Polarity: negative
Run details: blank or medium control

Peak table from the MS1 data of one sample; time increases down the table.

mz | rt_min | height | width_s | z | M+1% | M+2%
134.984 | 17.80 | 4.0e4 | 85 | - | - | -
111.044 | 17.80 | 3.5e4 | 19 | - | - | -
157.908 | 17.80 | 3.3e4 | 23 | - | - | -
152.993 | 17.83 | 4.1e4 | 27 | - | - | -
125.023 | 17.83 | 3.9e4 | 38 | - | - | -
136.008 | 17.87 | 9.7e4 | 54 | - | - | -
153.091 | 17.87 | 5.9e4 | 129 | - | - | -
144.029 | 17.87 | 3.5e4 | 91 | - | - | -
165.065 | 17.90 | 3.2e4 | 33 | - | - | -
149.023 | 17.90 | 3.1e4 | 40 | - | - | -
279.026 | 17.90 | 2.4e4 | 10 | - | - | -
205.007 | 17.94 | 3.8e4 | 116 | - | - | -
181.027 | 17.94 | 3.2e4 | 15 | - | - | -
207.999 | 17.94 | 3.2e4 | 17 | - | - | -
150.001 | 17.97 | 6.9e4 | 46 | - | - | -
124.993 | 17.97 | 5.3e4 | 27 | - | - | -
130.057 | 17.97 | 3.1e4 | 33 | - | - | -
162.029 | 18.01 | 3.7e4 | 88 | - | - | -
234.157 | 18.01 | 3.1e4 | 15 | - | - | -
208.015 | 18.04 | 4.1e4 | 40 | - | - | -
269.042 | 18.04 | 3.9e4 | 31 | - | - | -
274.021 | 18.04 | 3.9e4 | 21 | - | - | -
339.037 | 18.04 | 2.8e4 | 33 | - | - | -
185.028 | 18.07 | 4.3e4 | 141 | - | - | -
160.075 | 18.07 | 3.9e4 | 88 | - | - | -
179.009 | 18.07 | 3.4e4 | 111 | - | - | -
111.044 | 18.07 | 3.1e4 | 13 | - | - | -
297.242 | 18.07 | 3.0e4 | 52 | - | - | -
210.032 | 18.11 | 4.0e4 | 103 | - | - | -
290.901 | 18.11 | 3.8e4 | 48 | - | - | -
195.003 | 18.11 | 3.5e4 | 27 | - | - | -
125.002 | 18.14 | 5.3e4 | 48 | - | - | -
125.096 | 18.14 | 5.3e4 | 268 | - | - | -
124.002 | 18.14 | 4.5e4 | 21 | - | - | -
142.022 | 18.14 | 3.6e4 | 93 | - | - | -
361.094 | 18.18 | 4.2e4 | 10 | - | - | -
116.024 | 18.18 | 2.6e4 | 25 | - | - | -
181.034 | 18.21 | 1.2e5 | 97 | - | - | -
149.987 | 18.21 | 4.5e4 | 131 | - | - | -
88.987 | 18.21 | 3.4e4 | 48 | - | - | -
